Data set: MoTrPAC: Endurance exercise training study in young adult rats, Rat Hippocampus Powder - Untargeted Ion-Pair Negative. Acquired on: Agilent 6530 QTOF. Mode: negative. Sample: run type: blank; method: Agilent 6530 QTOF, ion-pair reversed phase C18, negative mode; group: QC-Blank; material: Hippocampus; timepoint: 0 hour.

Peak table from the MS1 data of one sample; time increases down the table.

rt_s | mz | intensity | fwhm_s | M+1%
817 | 690.048 | 1.3e3 | 14 | -
817 | 684.042 | 1.3e3 | 20 | -
817 | 924.054 | 1.1e3 | 6 | -
817 | 474.982 | 9.1e2 | 7 | -
817 | 970.059 | 7.2e2 | 11 | -
818 | 469.029 | 1.8e3 | 66 | -
818 | 885.068 | 1.6e3 | 27 | -
818 | 822.051 | 1.4e3 | 26 | -
818 | 762.057 | 1.4e3 | 8 | -
818 | 840.054 | 1.4e3 | 32 | -
818 | 870.058 | 1.3e3 | 31 | -
818 | 714.049 | 1.2e3 | 5 | -
818 | 906.071 | 1.2e3 | 18 | -
818 | 609.037 | 1.1e3 | 12 | -
818 | 654.030 | 1.1e3 | 17 | -
818 | 940.064 | 9.9e2 | 11 | -
818 | 957.082 | 9.4e2 | 12 | -
818 | 916.055 | 8.9e2 | 6 | -
818 | 930.083 | 8.5e2 | 6 | -
818 | 932.058 | 5.8e2 | 9 | -
819 | 716.037 | 1.7e3 | 17 | -
819 | 887.061 | 1.7e3 | 21 | -
819 | 758.048 | 1.6e3 | 30 | -
819 | 748.055 | 1.5e3 | 28 | -
819 | 636.014 | 1.1e3 | 17 | -
819 | 896.077 | 1.0e3 | 22 | -
819 | 430.292 | 1.0e3 | 8 | -
819 | 630.033 | 7.4e2 | 7 | -
819 | 1165.926 | 6.7e2 | 19 | -
819 | 992.075 | 6.6e2 | 10 | -
820 | 752.043 | 1.7e3 | 22 | -
820 | 875.067 | 1.7e3 | 13 | -
820 | 724.044 | 1.5e3 | 41 | -
820 | 818.058 | 1.4e3 | 47 | -
820 | 651.029 | 1.4e3 | 13 | -
820 | 912.061 | 1.3e3 | 25 | -
820 | 730.047 | 1.3e3 | 23 | -
820 | 854.064 | 1.2e3 | 6 | -
820 | 662.027 | 1.1e3 | 17 | -
820 | 916.075 | 9.8e2 | 13 | -
820 | 682.030 | 9.2e2 | 10 | -
821 | 754.054 | 1.7e3 | 21 | -
821 | 671.025 | 1.7e3 | 12 | -
821 | 359.185 | 1.7e3 | 6 | -
821 | 728.040 | 1.4e3 | 25 | -
821 | 800.055 | 1.4e3 | 18 | -
821 | 702.064 | 1.3e3 | 8 | -
821 | 935.060 | 1.3e3 | 15 | -
821 | 945.060 | 1.2e3 | 33 | -
822 | 861.054 | 1.7e3 | 41 | -
822 | 776.051 | 1.6e3 | 35 | -
822 | 637.027 | 1.5e3 | 14 | -
822 | 703.027 | 1.5e3 | 9 | -
822 | 732.040 | 1.5e3 | 18 | -
822 | 277.181 | 1.5e3 | 6 | -
822 | 764.052 | 1.4e3 | 17 | -
822 | 824.047 | 1.4e3 | 9 | -
822 | 860.054 | 1.3e3 | 24 | -
822 | 915.056 | 1.3e3 | 6 | -
822 | 909.064 | 1.3e3 | 19 | -
822 | 888.064 | 1.2e3 | 7 | -
822 | 587.023 | 1.2e3 | 9 | -
822 | 444.162 | 1.1e3 | 8 | -
822 | 626.025 | 1.1e3 | 11 | -
822 | 680.027 | 1.0e3 | 13 | -
822 | 447.139 | 9.0e2 | 5 | -
822 | 609.024 | 9.0e2 | 10 | -
822 | 547.022 | 6.2e2 | 11 | -
823 | 717.028 | 1.7e3 | 23 | -
823 | 724.060 | 1.5e3 | 9 | -
823 | 850.050 | 1.5e3 | 11 | -
823 | 844.060 | 1.4e3 | 33 | -
823 | 676.033 | 1.4e3 | 5 | -
823 | 879.069 | 1.3e3 | 8 | -
823 | 891.047 | 1.2e3 | 14 | -
823 | 555.010 | 1.2e3 | 6 | -
823 | 554.007 | 1.1e3 | 46 | -
823 | 587.009 | 1.1e3 | 11 | -
823 | 926.036 | 9.9e2 | 8 | -
823 | 869.069 | 1.8e3 | 15 | -
823 | 704.043 | 1.8e3 | 19 | -
823 | 810.039 | 1.6e3 | 9 | -
823 | 790.049 | 1.6e3 | 21 | -
823 | 856.057 | 1.5e3 | 10 | -
823 | 708.045 | 1.5e3 | 19 | -
823 | 696.042 | 1.3e3 | 27 | -
823 | 905.068 | 1.3e3 | 20 | -
823 | 858.049 | 1.3e3 | 8 | -
823 | 720.052 | 1.1e3 | 12 | -
823 | 686.056 | 1.0e3 | 9 | -
823 | 660.050 | 9.3e2 | 6 | -
823 | 967.045 | 9.2e2 | 33 | -
823 | 1055.048 | 6.1e2 | 7 | -
824 | 853.057 | 1.7e3 | 18 | -
824 | 770.048 | 1.7e3 | 6 | -
824 | 734.056 | 1.6e3 | 15 | -
824 | 712.040 | 1.6e3 | 27 | -
824 | 863.054 | 1.4e3 | 15 | -
824 | 910.081 | 1.2e3 | 10 | -
824 | 500.250 | 1.1e3 | 5 | -
824 | 649.021 | 1.1e3 | 11 | -
824 | 613.023 | 1.1e3 | 16 | -
824 | 955.058 | 9.7e2 | 15 | -
824 | 668.037 | 9.5e2 | 7 | -
824 | 959.077 | 9.2e2 | 8 | -
824 | 551.021 | 8.1e2 | 5 | -
824 | 658.024 | 7.6e2 | 7 | -
825 | 755.045 | 1.6e3 | 16 | -
825 | 885.058 | 1.6e3 | 10 | -
825 | 736.046 | 1.6e3 | 18 | -
825 | 860.064 | 1.4e3 | 6 | -
825 | 696.030 | 1.4e3 | 9 | -
825 | 923.060 | 1.3e3 | 29 | -
825 | 664.033 | 1.2e3 | 13 | -
825 | 933.059 | 1.2e3 | 9 | -
825 | 631.015 | 1.0e3 | 9 | -
825 | 922.072 | 9.5e2 | 8 | -
825 | 943.060 | 8.4e2 | 4 | -
826 | 798.051 | 1.7e3 | 39 | -
826 | 647.040 | 1.7e3 | 15 | -
826 | 871.065 | 1.6e3 | 8 | -
826 | 685.029 | 1.6e3 | 16 | -
826 | 901.061 | 1.5e3 | 30 | -
826 | 814.046 | 1.5e3 | 14 | -
826 | 792.040 | 1.4e3 | 14 | -
826 | 866.075 | 1.4e3 | 9 | -
826 | 655.021 | 1.4e3 | 13 | -
826 | 726.039 | 1.4e3 | 24 | -
826 | 595.996 | 1.3e3 | 25 | -
826 | 884.069 | 1.3e3 | 16 | -
826 | 961.060 | 8.8e2 | 8 | -
827 | 854.060 | 1.6e3 | 17 | -
827 | 687.033 | 1.5e3 | 8 | -
827 | 667.024 | 1.3e3 | 20 | -
827 | 864.069 | 1.3e3 | 16 | -
827 | 627.030 | 1.1e3 | 8 | -
827 | 656.057 | 1.0e3 | 8 | -
827 | 700.031 | 1.0e3 | 11 | -
827 | 914.076 | 9.6e2 | 11 | -
827 | 982.042 | 9.0e2 | 5 | -
827 | 946.076 | 7.5e2 | 12 | -
827 | 960.079 | 7.5e2 | 10 | -
828 | 691.022 | 1.7e3 | 10 | -
828 | 774.053 | 1.7e3 | 20 | -
828 | 837.050 | 1.7e3 | 7 | 75
828 | 681.020 | 1.6e3 | 15 | -
828 | 661.027 | 1.5e3 | 6 | -
828 | 768.048 | 1.5e3 | 7 | -
828 | 810.053 | 1.4e3 | 29 | -
828 | 900.061 | 1.3e3 | 12 | -
828 | 915.062 | 1.1e3 | 7 | -
828 | 931.066 | 1.1e3 | 25 | -
828 | 920.078 | 1.1e3 | 10 | -
828 | 918.061 | 8.4e2 | 20 | -
828 | 924.094 | 8.0e2 | 4 | -
828 | 1135.057 | 7.4e2 | 6 | -
828 | 1124.004 | 6.9e2 | 16 | -
829 | 669.024 | 1.8e3 | 9 | -
829 | 772.050 | 1.6e3 | 38 | -
829 | 828.050 | 1.5e3 | 28 | -
829 | 723.033 | 1.5e3 | 17 | -
829 | 859.059 | 1.4e3 | 11 | -
829 | 749.043 | 1.4e3 | 7 | 70
829 | 760.043 | 1.4e3 | 10 | -
829 | 895.059 | 1.4e3 | 11 | 72
829 | 850.066 | 1.4e3 | 22 | -
829 | 884.062 | 1.2e3 | 19 | -
829 | 876.067 | 1.1e3 | 34 | -
829 | 898.068 | 1.1e3 | 35 | -
829 | 607.017 | 1.1e3 | 15 | -
829 | 704.050 | 1.1e3 | 6 | -
829 | 872.059 | 1.1e3 | 7 | -
829 | 904.065 | 9.4e2 | 9 | -
829 | 569.011 | 7.4e2 | 5 | -
829 | 1061.038 | 6.7e2 | 7 | -
830 | 832.061 | 1.7e3 | 23 | 85
830 | 794.051 | 1.7e3 | 19 | -
830 | 848.068 | 1.5e3 | 18 | -
830 | 890.064 | 1.4e3 | 21 | -
830 | 894.066 | 1.2e3 | 19 | -
830 | 593.019 | 1.2e3 | 24 | -
830 | 551.030 | 1.1e3 | 17 | -
830 | 907.050 | 9.7e2 | 14 | -
830 | 1069.067 | 6.6e2 | 6 | -
830 | 493.333 | 6.2e2 | 6 | -
831 | 830.055 | 1.6e3 | 13 | -
831 | 791.040 | 1.6e3 | 12 | -
831 | 836.052 | 1.5e3 | 18 | -
831 | 874.063 | 1.4e3 | 29 | -
831 | 862.061 | 1.4e3 | 36 | -
831 | 848.053 | 1.4e3 | 13 | -
831 | 902.070 | 1.3e3 | 30 | -
831 | 764.039 | 1.2e3 | 10 | -
831 | 718.046 | 1.1e3 | 7 | -
831 | 638.995 | 1.1e3 | 17 | -
831 | 965.045 | 1.0e3 | 14 | -
831 | 927.050 | 1.0e3 | 10 | -
831 | 930.062 | 9.6e2 | 17 | -
831 | 957.060 | 7.9e2 | 11 | -
831 | 940.065 | 7.6e2 | 9 | -
832 | 727.036 | 1.6e3 | 9 | -
832 | 514.360 | 1.5e3 | 4 | -
832 | 855.051 | 1.4e3 | 16 | -
832 | 888.066 | 1.3e3 | 16 | -
832 | 685.014 | 1.1e3 | 12 | -
832 | 847.061 | 1.1e3 | 16 | -
832 | 936.074 | 1.1e3 | 8 | -
832 | 950.073 | 1.0e3 | 10 | -
832 | 676.035 | 9.0e2 | 5 | -
832 | 911.109 | 8.0e2 | 10 | -
833 | 741.031 | 1.8e3 | 8 | -
833 | 472.004 | 1.4e3 | 28 | -
833 | 852.068 | 1.3e3 | 23 | -
833 | 873.049 | 1.2e3 | 17 | -
833 | 746.037 | 1.1e3 | 21 | -
833 | 913.055 | 1.0e3 | 7 | -
833 | 678.028 | 1.0e3 | 5 | -
833 | 407.266 | 8.6e2 | 11 | -
834 | 842.055 | 1.7e3 | 29 | -
834 | 806.052 | 1.6e3 | 10 | -
834 | 887.049 | 1.4e3 | 7 | -
834 | 934.067 | 1.3e3 | 18 | -
834 | 749.030 | 1.3e3 | 15 | -
834 | 884.081 | 1.2e3 | 10 | -
834 | 911.004 | 1.1e3 | 22 | -
834 | 651.023 | 1.1e3 | 8 | -
834 | 947.055 | 9.3e2 | 12 | -
834 | 949.072 | 9.0e2 | 15 | -
834 | 979.048 | 8.5e2 | 4 | -
835 | 812.046 | 1.5e3 | 28 | -
835 | 703.029 | 1.5e3 | 5 | -
835 | 699.021 | 1.3e3 | 12 | -
835 | 831.050 | 1.3e3 | 9 | -
835 | 494.333 | 1.2e3 | 14 | -
835 | 773.044 | 1.1e3 | 8 | -
835 | 1051.057 | 1.1e3 | 12 | -
835 | 858.055 | 1.1e3 | 15 | -
835 | 909.044 | 9.7e2 | 12 | -
835 | 141.016 | 9.4e2 | 6 | -
836 | 768.047 | 1.2e3 | 11 | -
836 | 769.031 | 1.2e3 | 6 | -
836 | 100.933 | 1.1e3 | 13 | -
836 | 945.038 | 1.1e3 | 6 | -
836 | 964.056 | 1.0e3 | 28 | -
836 | 993.043 | 1.0e3 | 16 | -
836 | 1125.056 | 9.7e2 | 5 | -
836 | 939.040 | 9.6e2 | 12 | -
836 | 923.045 | 7.5e2 | 9 | -
837 | 880.077 | 1.4e3 | 10 | -
837 | 783.065 | 1.2e3 | 11 | -
837 | 1081.059 | 1.2e3 | 11 | -
837 | 886.061 | 1.2e3 | 44 | -
837 | 1175.067 | 1.2e3 | 6 | -
837 | 740.040 | 1.2e3 | 9 | -
837 | 976.073 | 1.1e3 | 8 | -
837 | 785.032 | 1.1e3 | 8 | -
837 | 951.029 | 9.8e2 | 24 | -
837 | 544.283 | 9.3e2 | 8 | -
837 | 922.058 | 8.3e2 | 13 | -
838 | 834.050 | 1.5e3 | 9 | -
838 | 878.074 | 1.4e3 | 8 | -
838 | 1040.037 | 1.2e3 | 8 | -
838 | 799.032 | 1.1e3 | 9 | -
838 | 772.042 | 1.1e3 | 7 | -
838 | 844.048 | 1.0e3 | 12 | -
838 | 961.040 | 9.9e2 | 12 | -
838 | 938.067 | 9.0e2 | 7 | -
838 | 970.076 | 8.4e2 | 6 | -
839 | 112.985 | 1.7e3 | 52 | -
839 | 1193.061 | 1.3e3 | 12 | -
839 | 387.026 | 1.1e3 | 29 | -
839 | 864.062 | 1.1e3 | 13 | -
839 | 787.048 | 1.1e3 | 8 | -
839 | 881.050 | 1.1e3 | 15 | -
839 | 999.059 | 1.1e3 | 17 | -
839 | 829.038 | 1.0e3 | 6 | -
839 | 743.032 | 1.0e3 | 11 | -
839 | 859.051 | 1.0e3 | 7 | -
839 | 872.062 | 9.9e2 | 13 | -
839 | 957.036 | 9.2e2 | 6 | -
840 | 1113.058 | 1.6e3 | 17 | -
840 | 783.080 | 1.6e3 | 11 | -
840 | 826.027 | 1.3e3 | 18 | -
840 | 1107.060 | 1.2e3 | 11 | -
840 | 890.060 | 1.0e3 | 14 | -
840 | 988.064 | 8.9e2 | 12 | -
840 | 697.007 | 8.6e2 | 8 | -
841 | 1057.053 | 1.2e3 | 11 | -
841 | 919.036 | 1.1e3 | 9 | -
841 | 744.032 | 1.1e3 | 10 | -
841 | 511.018 | 9.9e2 | 20 | -
841 | 512.306 | 9.3e2 | 18 | -
841 | 936.060 | 8.6e2 | 9 | -
842 | 1180.065 | 1.5e3 | 9 | -
842 | 861.035 | 1.2e3 | 6 | 83
842 | 1025.047 | 1.2e3 | 10 | -
842 | 805.053 | 1.2e3 | 8 | -
842 | 494.295 | 1.1e3 | 12 | -
842 | 790.030 | 9.4e2 | 13 | -
842 | 906.048 | 8.6e2 | 7 | -
842 | 913.027 | 7.3e2 | 4 | -
843 | 1061.049 | 1.5e3 | 21 | -
843 | 907.035 | 1.2e3 | 10 | -
843 | 1129.065 | 1.2e3 | 17 | -
843 | 115.921 | 1.2e3 | 14 | -
843 | 1086.062 | 1.1e3 | 13 | -
843 | 910.081 | 1.0e3 | 14 | -
843 | 969.037 | 9.5e2 | 4 | -
843 | 1092.064 | 9.2e2 | 9 | -
843 | 1003.045 | 9.0e2 | 9 | -
843 | 897.022 | 9.0e2 | 12 | -
843 | 818.072 | 8.9e2 | 10 | -
843 | 849.027 | 8.5e2 | 9 | -
843 | 689.023 | 8.1e2 | 5 | -
843 | 928.059 | 8.0e2 | 12 | -
844 | 1122.074 | 1.4e3 | 8 | -
844 | 1160.064 | 1.4e3 | 7 | -
844 | 1053.048 | 1.3e3 | 17 | -
844 | 1019.044 | 1.3e3 | 10 | -
844 | 846.055 | 1.2e3 | 5 | -
844 | 991.039 | 1.1e3 | 11 | -
844 | 880.061 | 1.0e3 | 12 | -
844 | 931.050 | 9.0e2 | 12 | -
844 | 1124.203 | 8.7e2 | 12 | -
844 | 481.299 | 8.6e2 | 7 | -
844 | 948.062 | 8.6e2 | 12 | -
844 | 998.066 | 8.1e2 | 7 | -
844 | 942.054 | 7.7e2 | 9 | -
845 | 1087.051 | 1.7e3 | 18 | -
845 | 1135.040 | 1.6e3 | 6 | -
845 | 1185.059 | 1.5e3 | 17 | -
845 | 854.049 | 1.4e3 | 11 | -
845 | 1024.053 | 1.4e3 | 8 | -
845 | 1095.057 | 1.2e3 | 9 | -
845 | 987.045 | 1.1e3 | 15 | -
845 | 853.037 | 1.1e3 | 12 | -
845 | 1023.042 | 1.1e3 | 20 | -
845 | 959.047 | 9.5e2 | 15 | -
845 | 722.023 | 8.6e2 | 7 | -
845 | 903.056 | 8.0e2 | 4 | -
846 | 1119.051 | 1.7e3 | 18 | -
846 | 1179.066 | 1.6e3 | 13 | -
846 | 1005.036 | 1.4e3 | 27 | -
846 | 449.333 | 1.0e3 | 4 | -
846 | 1048.046 | 1.0e3 | 12 | -
846 | 920.053 | 9.5e2 | 15 | -
846 | 966.061 | 8.8e2 | 6 | -
846 | 904.048 | 8.4e2 | 10 | -
846 | 498.293 | 7.0e2 | 4 | -
847 | 1069.049 | 1.7e3 | 18 | -
847 | 1097.052 | 1.6e3 | 14 | -
847 | 999.026 | 1.4e3 | 10 | -
847 | 1004.047 | 1.2e3 | 8 | -
847 | 1124.054 | 1.1e3 | 8 | -
847 | 556.982 | 1.1e3 | 17 | -
847 | 916.062 | 9.7e2 | 18 | -
847 | 965.043 | 9.1e2 | 11 | -
847 | 961.050 | 8.5e2 | 5 | -
847 | 757.025 | 7.5e2 | 11 | -
848 | 1093.049 | 1.7e3 | 20 | -
848 | 1105.051 | 1.6e3 | 16 | 69
848 | 1127.048 | 1.5e3 | 16 | -
848 | 1168.078 | 1.4e3 | 12 | -
848 | 1140.072 | 1.4e3 | 18 | -
848 | 1068.056 | 1.3e3 | 19 | -
848 | 1138.076 | 1.3e3 | 7 | -
848 | 1058.056 | 1.3e3 | 7 | -
848 | 1007.051 | 1.2e3 | 12 | -
848 | 1003.029 | 1.2e3 | 13 | -
848 | 486.259 | 1.1e3 | 8 | -
848 | 392.291 | 1.1e3 | 13 | -
848 | 387.025 | 1.0e3 | 8 | -
848 | 912.032 | 9.0e2 | 18 | -
848 | 935.040 | 8.8e2 | 8 | -
848 | 807.024 | 6.9e2 | 6 | -
848 | 630.519 | 6.5e2 | 4 | -
849 | 1095.042 | 1.6e3 | 9 | -
849 | 1154.072 | 1.5e3 | 9 | -
849 | 1029.042 | 1.4e3 | 22 | -
849 | 1020.055 | 1.3e3 | 11 | -
849 | 1008.044 | 1.2e3 | 14 | -
849 | 962.055 | 1.2e3 | 12 | -
849 | 996.042 | 1.2e3 | 12 | -
849 | 415.354 | 1.2e3 | 8 | -
849 | 1034.043 | 1.1e3 | 13 | -
849 | 1060.046 | 1.1e3 | 7 | -
849 | 955.045 | 1.0e3 | 8 | -
849 | 974.055 | 1.0e3 | 6 | -
849 | 939.032 | 8.8e2 | 8 | -
849 | 468.244 | 8.4e2 | 10 | -
849 | 1066.931 | 6.4e2 | 6 | -
850 | 1097.042 | 1.7e3 | 5 | -
850 | 1149.056 | 1.6e3 | 26 | 102
850 | 1035.042 | 1.6e3 | 12 | -
850 | 1055.047 | 1.6e3 | 22 | -
850 | 1111.060 | 1.6e3 | 19 | -
850 | 1130.066 | 1.6e3 | 17 | -
850 | 1050.056 | 1.6e3 | 12 | -
850 | 1101.059 | 1.4e3 | 22 | -
850 | 1024.041 | 1.4e3 | 8 | -
